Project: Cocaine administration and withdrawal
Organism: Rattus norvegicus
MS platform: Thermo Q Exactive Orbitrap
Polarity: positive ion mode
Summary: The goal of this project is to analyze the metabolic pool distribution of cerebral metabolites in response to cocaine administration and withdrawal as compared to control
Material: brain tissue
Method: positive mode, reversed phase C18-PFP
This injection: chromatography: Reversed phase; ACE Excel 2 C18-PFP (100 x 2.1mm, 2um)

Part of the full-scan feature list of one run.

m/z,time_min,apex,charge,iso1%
278.9,0.69,8.1e5,1,9
170.1,0.69,4.1e5,1,10
169.2,0.69,4.1e5,-,-
183.1,0.69,1.4e5,-,-
118.2,0.70,9.7e5,1,10
285.3,0.70,4.0e5,-,-
205.2,0.70,3.6e5,1,12
99.1,0.70,2.7e5,-,-
146.2,0.71,9.7e5,1,12
440.8,0.71,5.3e5,1,15
191.1,0.71,4.2e5,1,6
222.0,0.71,4.1e5,-,-
282.1,0.71,3.9e5,1,16
310.1,0.71,3.1e5,1,22
173.1,0.71,2.1e5,-,-
111.0,0.72,1.4e6,1,4
124.9,0.72,7.7e5,-,-
360.0,0.72,6.3e5,1,15
153.0,0.72,4.4e5,1,16
782.7,0.72,4.1e5,1,18
127.2,0.72,3.5e5,1,10
514.9,0.72,1.7e5,1,17
93.1,0.72,1.8e7,1,3
185.0,0.72,3.0e6,1,8
104.2,0.72,1.8e6,1,5
110.2,0.72,1.6e6,-,-
684.8,0.72,9.3e5,1,22
701.7,0.72,2.9e5,1,30
124.3,0.72,1.9e5,-,-
445.9,0.72,1.5e5,1,21
195.9,0.72,1.5e5,-,-
157.2,0.73,1.8e6,1,7
203.2,0.73,1.3e6,1,16
207.8,0.74,6.7e5,1,9
162.1,0.74,4.6e5,-,-
457.9,0.74,4.2e5,1,23
116.1,0.74,3.5e7,1,6
230.9,0.74,3.5e6,1,12
176.0,0.74,2.4e5,-,-
177.0,0.74,1.7e5,-,-
336.9,0.75,2.2e5,1,18
207.2,0.75,2.0e5,-,-
272.0,0.79,1.2e6,1,11
525.8,0.79,1.9e5,1,21
508.8,0.80,5.4e5,1,18
255.0,0.80,1.5e5,-,-
758.7,0.80,2.9e5,1,22
175.2,0.81,1.7e6,-,-
198.1,0.81,3.8e5,1,13
504.8,0.82,2.4e5,1,16
486.7,0.82,2.3e5,1,22
522.0,0.82,7.2e5,1,21
168.1,0.82,2.3e5,-,-
306.1,0.83,3.9e5,1,17
176.2,0.84,1.5e6,1,8
255.0,0.85,1.6e6,1,12
150.1,0.87,9.8e5,1,13
228.1,0.88,7.5e5,1,12
102.2,0.88,1.7e5,-,-
666.8,0.89,7.9e5,1,26
683.9,0.89,6.0e5,1,27
666.1,0.90,1.6e5,-,-
278.1,0.90,8.0e5,1,14
160.2,0.91,3.8e5,-,-
219.2,0.91,2.4e5,1,17
136.1,0.92,2.1e5,1,18
174.2,0.93,4.8e5,1,10
207.1,0.94,2.0e5,-,-
784.1,0.95,1.2e6,1,31
118.1,0.96,3.9e7,1,5
234.9,0.96,2.0e6,1,13
177.9,0.96,2.1e5,1,21
234.3,0.97,3.8e5,-,-
146.1,0.98,1.1e6,1,11
244.0,0.98,4.5e5,1,12
130.1,1.02,1.0e6,1,9
113.1,1.03,8.2e5,1,12
104.2,1.03,4.7e5,-,-
217.2,1.03,3.0e5,1,16
245.1,1.03,3.5e5,1,12
189.2,1.03,2.7e5,1,12
324.0,1.04,4.1e5,1,10
846.0,1.05,5.9e5,1,31
828.1,1.05,1.6e5,-,-
828.8,1.05,6.6e5,1,36
167.1,1.06,1.5e5,-,-
256.1,1.06,1.7e5,1,16
170.1,1.07,8.5e6,1,8
204.2,1.07,1.7e5,-,-
338.8,1.07,1.5e5,1,17
91.1,1.08,3.8e5,-,-
998.0,1.08,2.4e5,1,47
109.1,1.08,1.6e5,-,-
108.3,1.08,1.6e5,-,-
130.2,1.09,3.0e5,-,-
336.9,1.10,5.8e5,1,17
176.1,1.10,2.3e5,-,-
185.1,1.10,1.6e5,-,-
124.1,1.10,1.8e6,-,-
504.4,1.10,2.5e5,1,25
672.3,1.10,2.5e5,1,34
488.4,1.11,2.1e5,-,-
153.1,1.11,2.1e7,1,6
304.8,1.11,1.6e5,-,-
150.1,1.12,1.2e7,1,7
301.7,1.12,2.4e5,1,13
102.3,1.12,2.5e5,-,-
296.9,1.12,1.5e5,-,-
297.6,1.13,4.1e5,1,25
990.9,1.13,2.5e5,1,40
316.8,1.13,1.6e5,1,17
280.1,1.14,5.2e6,1,11
149.1,1.14,2.0e6,-,-
166.0,1.14,1.4e6,1,8
247.2,1.14,6.6e5,1,15
131.1,1.14,3.1e5,-,-
123.0,1.14,2.4e5,-,-
137.1,1.14,2.7e6,1,6
230.2,1.14,1.9e5,1,14
273.0,1.14,1.8e5,-,-
114.2,1.15,5.6e5,1,10
93.1,1.16,1.2e6,1,4
282.2,1.20,2.4e5,1,20
748.2,1.22,1.9e5,-,-
739.0,1.23,2.9e5,1,16
657.8,1.23,1.6e5,1,29
316.2,1.24,4.4e5,-,-
828.8,1.24,3.2e5,1,27
820.1,1.24,3.1e5,1,36
747.5,1.24,2.6e5,-,-
346.1,1.24,1.6e5,1,17
202.2,1.26,3.1e5,1,12
153.1,1.27,2.3e6,1,8
259.1,1.27,4.4e5,1,12
304.8,1.27,3.2e5,1,16
281.9,1.27,3.1e5,1,13
312.1,1.27,4.8e5,1,15
107.1,1.27,3.1e5,-,-
391.0,1.27,2.9e5,1,23
139.0,1.27,2.0e5,-,-
124.1,1.28,4.7e5,-,-
348.1,1.28,3.9e5,1,14
221.1,1.28,3.0e5,1,21
147.1,1.28,1.8e5,-,-
332.0,1.28,1.6e5,1,18
225.1,1.28,2.3e6,1,11
130.1,1.28,7.7e5,-,-
241.2,1.28,2.2e5,1,21
223.1,1.28,1.7e5,-,-
162.0,1.29,1.8e5,-,-
288.8,1.30,2.6e5,1,17
233.1,1.31,2.7e5,1,16
374.2,1.32,1.7e5,-,-
186.1,1.32,6.4e6,1,9
429.8,1.32,1.2e6,1,20
488.6,1.32,7.0e5,1,22
673.6,1.33,2.9e5,-,-
429.1,1.33,2.3e5,-,-
182.2,1.33,2.2e5,1,19
245.1,1.34,1.2e6,1,13
326.1,1.34,1.8e5,1,18
196.1,1.36,5.8e5,1,13
174.2,1.36,1.4e5,-,-
119.1,1.37,3.1e5,-,-
238.1,1.38,1.0e6,1,13
145.1,1.38,6.8e5,-,-
181.1,1.38,2.1e5,-,-
331.0,1.38,1.7e5,-,-
386.0,1.39,2.4e5,-,-
364.8,1.39,1.4e5,-,-
346.0,1.40,6.1e5,1,16
260.2,1.40,3.1e5,1,21
164.2,1.40,1.9e5,1,19
96.8,1.42,2.6e5,1,5
135.1,1.42,2.3e5,-,-
152.1,1.42,1.8e5,-,-
175.2,1.42,1.6e5,-,-
268.1,1.44,2.3e5,1,11
468.4,1.44,2.0e5,-,-
132.1,1.44,4.6e7,1,6
262.9,1.44,2.5e6,1,13
262.1,1.44,6.4e5,-,-
86.3,1.44,4.9e5,1,9
537.9,1.44,3.3e5,1,28
252.1,1.45,5.1e5,1,11
276.0,1.46,3.6e5,1,14
269.0,1.48,1.7e6,1,14
284.0,1.48,1.1e6,1,15
551.8,1.48,6.0e5,1,23
279.1,1.48,1.5e5,-,-
536.8,1.49,1.3e6,1,22
402.7,1.49,1.1e6,1,16
400.7,1.49,1.5e5,-,-
135.1,1.49,1.9e7,1,7
399.7,1.49,2.0e6,1,14
268.3,1.49,2.8e5,-,-
89.3,1.49,2.0e5,-,-
132.1,1.50,4.1e7,1,6
262.8,1.50,2.1e6,1,12
265.8,1.50,1.3e6,1,15
86.2,1.50,3.6e5,-,-
322.9,1.51,1.6e5,-,-
262.1,1.52,3.6e5,-,-
159.1,1.55,3.3e5,1,11
126.2,1.57,2.5e5,-,-
194.1,1.58,1.6e5,-,-
294.1,1.59,4.4e6,1,14
180.1,1.59,7.2e5,-,-
371.1,1.61,5.7e5,1,20
288.1,1.61,2.2e5,1,22
285.0,1.62,2.4e5,1,17
162.1,1.64,3.5e5,1,21
183.1,1.64,2.1e5,1,18
198.1,1.66,2.5e5,1,20
285.1,1.67,2.4e5,1,14
133.2,1.71,1.8e5,-,-
209.1,1.72,1.0e7,1,11
416.8,1.72,3.9e5,-,-
298.0,1.72,3.0e5,1,18
282.9,1.75,1.9e5,1,17
290.2,1.79,1.6e5,1,23
145.1,1.81,3.7e5,-,-
414.0,1.83,2.0e5,1,21
174.1,1.84,2.3e7,1,8
347.0,1.84,7.8e5,1,17
360.1,1.84,2.0e5,-,-
128.3,1.84,1.7e5,-,-
172.3,1.85,1.5e5,-,-
339.0,1.85,3.7e5,1,16
247.2,1.85,2.5e5,1,13
166.1,1.87,4.6e7,1,9
330.8,1.87,2.6e6,1,18
120.2,1.87,4.4e5,1,10
330.1,1.87,3.1e5,-,-
198.1,1.88,3.1e6,1,9
415.9,1.88,1.6e5,1,30
328.1,1.91,2.8e6,1,17
360.2,1.91,2.1e5,1,24
455.6,1.92,2.0e5,-,-
519.9,1.95,3.3e5,1,25
196.1,1.96,3.0e5,-,-
343.1,1.96,1.4e5,1,16
249.2,1.98,6.7e5,1,17
220.2,2.01,4.6e6,1,11
438.7,2.01,2.4e5,1,16
602.3,2.01,1.8e5,1,12
460.9,2.01,1.6e5,1,29
384.1,2.02,1.2e6,1,18
358.0,2.04,2.1e6,1,18
374.8,2.04,1.1e6,1,19
714.9,2.04,8.3e5,1,31
473.3,2.04,2.1e5,-,-
316.3,2.05,1.5e5,1,19
386.2,2.06,1.8e5,1,12
189.2,2.06,2.1e5,1,16
418.0,2.08,2.8e5,1,27
438.9,2.09,3.3e5,-,-
625.4,2.12,4.3e5,-,-
375.8,2.12,2.3e5,-,-
469.4,2.12,6.1e5,-,-
357.9,2.12,2.2e5,1,17
403.2,2.12,1.4e5,1,23
162.1,2.13,2.3e5,-,-
316.1,2.15,6.9e5,1,19
367.1,2.18,8.6e5,1,20
210.1,2.19,1.8e7,1,12
419.0,2.19,9.3e5,1,23
418.1,2.19,2.1e5,-,-
196.1,2.20,3.6e5,1,16
404.9,2.20,1.6e5,-,-
413.9,2.20,6.5e5,1,26
301.3,2.21,4.2e5,1,20
205.1,2.22,3.1e7,1,12
408.8,2.22,2.6e6,1,24
188.2,2.22,4.0e5,1,18
817.4,2.22,1.7e5,-,-
223.2,2.22,2.3e5,-,-
707.1,2.22,1.5e5,1,21
288.3,2.22,1.5e5,1,25
471.9,2.23,2.4e5,1,12
465.0,2.28,4.2e5,1,4
696.6,2.28,1.7e5,-,-
316.2,2.28,1.5e5,1,17
301.3,2.30,9.9e5,1,25
459.6,2.30,3.0e5,-,-
612.4,2.31,2.6e5,1,5
253.3,2.32,1.5e5,1,18
130.2,2.35,2.6e6,1,12
146.1,2.39,3.7e5,1,18
440.8,2.39,1.4e5,1,19
395.5,2.43,1.9e5,-,-
96.1,2.43,1.5e5,-,-
206.1,2.44,2.1e5,-,-
526.9,2.44,2.1e5,-,-
626.0,2.44,1.7e5,1,31
114.2,2.44,3.5e5,1,12
300.1,2.44,3.0e5,-,-
261.2,2.46,1.7e5,-,-
314.2,2.46,1.4e5,1,25
359.4,2.48,1.6e5,1,37
571.4,2.49,1.6e5,-,-
440.0,2.49,1.5e5,-,-
227.2,2.50,2.4e5,1,18
704.2,2.51,1.6e5,-,-
469.6,2.51,5.9e5,-,-
703.6,2.51,3.5e5,1,32
198.1,2.51,2.1e5,-,-
197.1,2.52,6.1e5,-,-
170.2,2.54,2.1e6,1,11
416.1,2.54,8.3e5,1,23
187.0,2.54,5.3e5,1,17
359.0,2.54,3.4e5,-,-
337.8,2.54,2.1e5,-,-
536.4,2.54,2.0e5,1,20
360.0,2.54,1.9e5,-,-
363.6,2.54,1.6e5,-,-
169.2,2.55,8.1e6,-,-
186.1,2.55,2.0e6,-,-
168.3,2.55,1.3e6,-,-
573.9,2.55,1.9e5,-,-
352.9,2.55,8.0e5,1,25
352.0,2.55,2.6e5,-,-
575.0,2.55,1.6e5,1,48
185.1,2.56,7.1e6,-,-
368.8,2.56,2.7e6,1,22
202.0,2.56,8.5e5,1,11
368.1,2.56,8.3e5,-,-
391.0,2.56,2.5e5,1,20
373.6,2.56,1.7e5,-,-
596.3,2.56,1.7e5,-,-
274.0,2.56,1.7e5,1,13
385.8,2.56,1.7e5,1,13
190.1,2.57,2.5e6,1,13
261.2,2.57,2.9e5,1,17
606.1,2.57,1.6e5,1,41
150.2,2.61,2.9e5,-,-
710.8,2.61,1.6e5,1,52
194.1,2.61,1.4e5,-,-
566.7,2.62,2.5e5,-,-
357.0,2.62,2.3e5,1,29
415.7,2.62,2.2e5,-,-
755.4,2.62,2.0e5,1,29
453.8,2.62,1.5e5,-,-
401.8,2.63,5.6e5,1,19
567.1,2.63,5.4e5,-,-
344.2,2.64,4.6e5,1,15
235.2,2.65,1.1e6,1,17
568.9,2.65,3.2e5,1,34
834.7,2.66,1.5e5,1,22
627.8,2.67,2.5e5,1,11
784.7,2.67,1.9e5,-,-
267.9,2.68,2.1e5,1,19
251.1,2.68,1.8e5,1,13
302.3,2.69,1.5e5,1,17
362.0,2.71,3.5e6,1,20
364.0,2.71,1.3e6,1,17
200.1,2.71,4.2e7,1,11
398.7,2.71,1.2e6,1,22
400.7,2.71,7.8e5,1,19
154.1,2.71,2.4e5,-,-
367.8,2.71,1.5e5,1,25
343.8,2.71,1.4e5,-,-
398.1,2.72,2.0e5,-,-
699.0,2.73,3.3e5,-,-
559.5,2.73,2.7e5,-,-
875.1,2.74,1.1e6,-,-
656.6,2.75,3.3e6,-,-
525.5,2.75,1.5e6,-,-
655.9,2.75,3.2e5,-,-
669.7,2.75,2.5e5,-,-
438.0,2.75,2.0e5,1,29
670.1,2.75,3.9e5,-,-
502.9,2.76,6.0e5,1,9
245.2,2.77,2.7e5,1,22
539.2,2.77,3.6e5,1,26
550.3,2.78,1.7e5,1,31
740.0,2.80,6.9e5,-,-
592.2,2.80,6.7e5,-,-
388.2,2.80,4.6e5,1,22
985.9,2.80,1.5e5,-,-
969.8,2.81,5.9e5,-,-
652.4,2.81,2.2e5,-,-
808.7,2.81,8.2e5,1,6
970.3,2.82,1.5e6,-,-
190.1,2.82,4.2e5,1,14
673.1,2.83,3.1e5,-,-
166.1,2.83,1.8e5,-,-
727.3,2.83,1.7e5,1,18
698.4,2.83,1.6e5,1,65
652.0,2.83,1.4e5,-,-
510.0,2.83,9.7e5,-,-
679.3,2.84,3.9e5,1,36
377.2,2.85,4.7e6,1,21
752.6,2.85,3.9e5,1,29
808.1,2.85,1.5e5,-,-
860.7,2.86,2.1e5,1,28
717.5,2.86,2.0e5,-,-
570.6,2.88,1.5e5,-,-
506.5,2.88,9.6e5,-,-
547.1,2.88,1.6e5,-,-
